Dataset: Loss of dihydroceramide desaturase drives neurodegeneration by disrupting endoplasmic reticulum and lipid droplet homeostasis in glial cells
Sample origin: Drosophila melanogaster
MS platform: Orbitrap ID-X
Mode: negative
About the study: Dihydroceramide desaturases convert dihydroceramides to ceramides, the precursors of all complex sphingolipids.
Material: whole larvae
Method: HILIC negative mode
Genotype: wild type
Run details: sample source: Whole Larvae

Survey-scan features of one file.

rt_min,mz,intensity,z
6.16,127.051,6.9e5,1
6.19,145.062,7.3e6,1
6.19,171.006,4.9e6,1
6.19,88.040,5.0e5,-
6.19,343.019,4.7e5,1
6.19,128.035,4.4e5,-
6.19,93.009,2.8e5,-
6.19,473.163,2.3e5,1
6.20,94.981,5.4e5,-
6.21,148.033,4.5e5,-
6.22,487.179,1.6e6,1
6.22,513.123,1.3e6,1
6.22,202.079,2.9e5,-
6.22,855.242,2.3e5,1
6.24,114.056,2.1e5,-
6.25,384.114,2.5e5,1
6.26,341.108,1.3e7,1
6.26,683.226,1.0e6,1
6.26,489.147,7.9e5,1
6.27,147.030,1.7e7,1
6.28,145.014,9.1e5,-
6.28,101.024,3.8e5,1
6.28,303.053,2.6e5,-
6.28,129.019,2.1e6,1
6.28,96.970,5.5e5,-
6.28,146.046,3.9e5,1
6.28,114.056,2.7e5,-
6.28,180.067,2.6e5,-
6.29,101.025,4.0e5,1
6.30,147.030,1.7e7,1
6.30,103.040,2.2e5,-
6.31,244.059,7.0e5,1
6.32,129.019,1.7e6,-
6.33,96.970,1.1e6,-
6.33,182.059,4.1e5,-
6.33,78.959,2.1e5,-
6.35,96.970,1.1e6,-
6.36,244.059,7.4e5,-
6.37,96.970,1.1e6,-
6.38,104.035,6.6e5,1
6.38,74.025,4.2e5,1
6.39,147.030,7.8e6,-
6.39,93.009,3.7e5,-
6.41,74.025,4.0e5,-
6.43,104.035,6.3e5,-
6.43,96.970,5.5e5,-
6.43,145.014,2.2e5,-
6.44,88.041,3.4e5,-
6.44,93.009,3.3e5,-
6.45,94.981,4.3e5,-
6.46,96.970,7.3e5,-
6.46,104.035,3.9e5,-
6.46,145.062,3.2e5,-
6.46,161.045,2.0e5,-
6.47,93.009,3.4e5,-
6.47,78.959,2.0e5,-
6.50,96.970,2.1e6,-
6.51,96.970,3.1e6,-
6.52,78.959,9.7e5,-
6.53,96.970,4.2e6,1
6.53,214.049,3.1e6,1
6.54,258.039,3.0e5,1
6.54,312.025,2.4e5,1
6.55,96.970,5.1e6,1
6.56,194.947,1.5e6,-
6.56,96.970,5.0e6,1
6.58,96.970,5.5e6,-
6.60,96.970,5.6e6,-
6.60,194.947,1.8e6,1
6.60,78.959,1.4e6,-
6.60,176.936,6.3e5,1
6.60,292.924,6.3e5,-
6.61,96.970,5.5e6,-
6.61,133.014,1.6e6,-
6.63,78.959,1.1e6,-
6.64,78.959,1.3e6,-
6.64,93.010,2.2e5,-
6.65,96.970,3.8e6,-
6.65,115.004,4.5e5,-
6.67,96.970,4.1e6,-
6.68,133.014,1.3e7,-
6.71,275.022,7.7e5,1
6.71,606.075,5.8e5,1
6.73,89.024,1.9e5,-
6.74,439.086,9.7e5,-
6.74,347.039,2.4e5,-
6.75,133.014,2.0e7,1
6.75,115.004,1.4e6,1
6.75,89.024,2.0e5,-
6.77,781.204,3.3e5,1
6.79,128.035,1.9e5,-
6.80,475.131,8.5e5,1
6.80,202.084,2.7e5,-
6.80,745.227,2.6e5,-
6.80,341.098,1.9e5,-
6.81,94.981,4.9e5,-
6.81,341.120,2.0e5,-
6.82,202.085,3.6e5,-
6.82,93.009,2.0e5,-
6.84,341.108,3.3e7,1
6.84,683.225,6.9e6,1
6.84,401.130,1.3e6,1
6.84,202.079,4.8e5,-
6.85,384.114,1.5e6,1
6.85,94.981,3.5e5,-
6.85,202.071,2.9e5,-
6.87,115.004,7.3e5,-
6.89,482.129,2.6e5,-
6.89,202.071,2.4e5,-
6.89,675.177,2.1e5,1
6.92,333.059,5.4e5,1
6.92,140.012,3.4e5,-
6.94,133.014,5.2e6,-
6.94,94.981,4.3e5,-
6.97,96.970,3.2e5,-
6.97,280.104,3.0e5,1
6.99,180.067,6.5e5,1
6.99,96.970,5.9e5,-
6.99,147.030,5.0e5,-
6.99,93.009,4.6e5,-
6.99,167.021,2.6e5,-
6.99,128.035,1.9e5,-
7.02,88.040,2.0e5,-
7.04,94.981,3.6e5,-
7.08,96.970,3.0e5,-
7.09,426.022,3.9e5,-
7.13,133.014,1.1e6,-
7.16,94.981,3.3e5,-
7.26,93.010,3.4e5,-
7.27,289.033,6.7e5,1
7.29,259.023,1.8e6,1
7.29,94.981,3.2e5,-
7.34,173.009,3.2e5,1
7.35,161.046,1.9e5,1
7.35,266.088,8.9e5,1
7.41,94.981,3.1e5,-
7.42,503.162,2.5e5,1
7.46,362.050,3.2e5,-
7.49,96.960,2.4e5,-
7.53,96.960,2.4e5,-
7.56,96.960,2.7e5,-
7.57,96.960,2.7e5,-
7.60,96.960,3.0e5,-
7.61,94.981,3.3e5,-
7.62,259.023,6.2e6,1
7.62,96.970,2.6e5,-
7.63,260.033,6.3e6,-
7.63,519.053,5.3e5,-
7.63,503.163,1.9e5,1
7.64,202.070,2.3e5,-
7.64,202.072,1.9e5,-
7.64,202.079,5.7e5,-
7.64,93.009,4.4e5,-
7.64,202.084,2.3e5,-
7.64,202.086,2.2e5,-
7.65,128.035,1.8e5,-
7.67,202.072,2.5e5,-
7.67,520.064,9.6e5,-
7.67,78.959,8.5e5,-
7.68,260.033,1.4e7,-
7.70,261.036,1.4e6,1
7.71,521.074,2.3e6,1
7.71,180.067,1.1e6,-
7.71,78.959,9.0e5,-
7.72,129.513,4.4e5,-
7.75,96.960,2.2e5,-
7.82,96.960,5.7e5,-
7.84,93.009,3.4e5,-
7.85,96.960,6.2e5,-
7.85,93.009,3.5e5,-
7.88,96.960,6.3e5,-
7.93,96.960,5.0e5,-
7.94,93.009,3.3e5,-
8.01,93.010,3.2e5,-
8.01,96.960,2.1e5,-
8.03,94.981,3.1e5,-
8.04,202.079,2.9e5,-
8.05,93.009,4.2e5,-
8.05,260.125,3.9e5,1
8.07,94.981,2.9e5,-
8.08,242.115,4.1e5,1
8.08,93.010,3.6e5,-
8.10,93.010,3.7e5,-
8.16,94.981,2.5e5,-
8.19,191.020,5.4e6,-
8.19,111.009,3.9e5,-
8.21,111.009,5.8e5,-
8.25,191.020,8.8e6,1
8.25,111.009,7.1e5,1
8.25,212.989,2.6e5,1
8.26,93.010,3.3e5,-
8.31,156.946,5.2e5,-
8.33,111.009,4.6e5,-
8.34,94.981,2.2e5,-
8.37,111.009,2.4e5,-
8.37,94.981,2.0e5,-
8.39,93.009,3.2e5,-
8.41,174.957,9.5e5,-
8.42,156.946,6.9e5,-
8.42,93.010,3.1e5,-
8.48,156.946,6.7e5,1
8.50,93.009,2.9e5,-
8.67,93.009,2.9e5,-
8.89,156.946,4.7e5,-
8.92,93.010,2.6e5,-
8.94,156.946,4.8e5,-
8.98,93.009,3.0e5,-
9.02,94.981,1.8e5,-
9.05,93.009,3.0e5,1
9.05,94.981,1.9e5,-
9.20,156.946,4.0e5,-
9.23,93.009,2.8e5,-
9.29,93.009,2.9e5,-
9.40,93.009,3.0e5,-
9.45,93.009,3.1e5,-
9.50,94.981,1.9e5,-
9.52,156.946,3.5e5,-
9.63,93.009,3.1e5,-
9.69,156.946,3.3e5,-
9.80,93.010,3.1e5,-
9.82,93.009,3.1e5,-
9.89,93.010,3.0e5,-
9.93,93.009,3.2e5,1
9.93,94.981,1.9e5,-
9.97,156.946,3.5e5,-
10.00,93.009,3.2e5,-
10.11,156.946,3.0e5,-
10.19,93.009,3.0e5,-
10.20,94.981,1.8e5,-
10.21,156.946,3.0e5,-
10.30,93.009,3.2e5,-
10.49,93.009,3.2e5,1
10.63,145.098,2.5e5,1
10.70,93.009,3.1e5,1
10.75,93.009,3.1e5,-
10.78,131.083,4.4e5,-
10.81,93.010,2.6e5,1
10.87,173.104,1.5e6,1
10.87,131.083,6.3e5,1
10.97,93.010,2.7e5,1
11.11,93.009,3.0e5,-
11.17,93.009,3.1e5,-
11.17,156.946,2.5e5,-
11.20,93.010,3.0e5,1
11.26,93.009,3.2e5,-
11.33,156.946,2.5e5,-
11.38,156.946,2.5e5,-
11.43,94.981,1.8e5,-
11.50,93.009,3.1e5,-
11.58,156.946,2.5e5,-
11.61,93.009,3.0e5,-
11.77,93.010,3.1e5,-
11.79,93.009,3.1e5,-
11.83,93.009,3.0e5,-
11.85,93.009,2.9e5,-
11.86,100.986,1.9e5,-
11.95,100.986,5.9e5,-
12.01,228.932,9.1e5,1
12.01,122.968,7.5e5,1
12.01,334.896,3.9e5,1
12.01,294.903,3.8e5,1
12.01,400.868,2.7e5,1
12.01,94.981,1.9e5,-
12.03,268.925,2.9e5,1
12.05,100.986,1.1e6,1
12.05,166.957,1.0e6,1
12.05,188.939,8.3e5,-
12.05,162.960,8.0e5,1
12.05,122.968,7.6e5,1
12.05,204.971,1.9e5,-
12.06,144.975,4.0e5,-
12.06,100.986,1.0e6,-
12.08,116.960,5.9e5,-
12.10,122.968,6.1e5,-
12.11,244.906,5.8e5,1
12.11,182.931,5.1e5,-
12.11,310.877,3.1e5,1
12.12,100.986,9.9e5,-
12.12,204.913,6.5e5,1
12.13,220.887,4.3e5,-
12.13,178.934,2.7e5,-
12.15,326.851,2.5e5,1
12.16,116.960,1.1e6,-
12.16,182.931,6.5e5,1
12.16,138.941,3.6e5,-
12.16,178.934,2.5e5,1
12.18,220.887,5.6e5,-
12.20,260.880,4.3e5,1
12.20,178.934,2.1e5,-
12.22,116.960,1.3e6,1
12.22,160.949,7.2e5,1
12.22,220.887,6.8e5,1
12.22,100.986,5.4e5,-
12.22,276.854,2.1e5,1
12.23,198.905,2.3e5,-
12.24,100.986,5.0e5,-
12.28,236.861,3.1e5,1
12.31,116.960,1.2e6,-
12.31,100.986,2.3e5,-
12.32,93.009,2.2e5,-
12.35,93.009,2.2e5,-
12.58,93.010,2.6e5,-
12.60,93.009,2.7e5,-
12.76,93.009,2.8e5,1
12.82,93.009,2.9e5,-
12.85,93.009,2.8e5,-
12.92,93.009,2.9e5,-
12.97,156.946,2.0e5,-
12.99,93.009,2.9e5,-
13.01,156.946,2.0e5,-
13.12,93.009,2.9e5,-
13.12,156.946,2.0e5,-
13.18,156.946,2.1e5,-
13.23,93.009,2.9e5,-
13.27,93.009,2.9e5,-
13.35,93.009,3.1e5,-
13.47,93.010,2.8e5,-
13.50,93.009,3.0e5,-
13.54,156.946,2.1e5,-
13.56,93.009,2.8e5,-
13.61,93.009,2.9e5,-
13.65,93.009,2.6e5,-
13.74,93.009,2.8e5,1
13.81,156.946,2.3e5,-
13.85,93.009,2.9e5,-
13.87,156.946,2.3e5,-
13.89,93.009,2.9e5,-
13.98,156.946,2.3e5,-
14.03,93.009,2.4e5,-
14.05,93.009,2.5e5,-
14.11,156.946,2.3e5,-
14.16,93.009,2.5e5,-
14.28,93.009,2.7e5,1
14.28,156.946,2.3e5,-
14.40,93.009,2.6e5,-
14.57,93.009,3.0e5,-
14.69,93.009,3.1e5,-
14.75,156.946,1.9e5,-
14.81,93.009,3.1e5,-
14.85,156.946,1.9e5,-
14.92,93.009,2.9e5,-
14.92,156.946,1.9e5,-
14.95,93.009,3.1e5,-
15.02,156.946,1.9e5,-
15.06,93.009,3.1e5,-
15.14,93.009,3.2e5,-
15.18,93.009,3.2e5,-
15.20,156.946,1.9e5,-
15.24,93.009,3.2e5,-
15.36,93.009,3.1e5,-
15.41,93.009,3.1e5,-
15.51,93.009,3.2e5,-
15.53,156.946,1.9e5,-
15.62,93.009,3.2e5,-
15.65,93.009,3.2e5,-
15.69,93.009,3.5e5,-
15.77,93.009,3.5e5,-
15.83,93.009,3.7e5,-
15.86,93.009,3.9e5,-
15.92,93.009,4.0e5,-
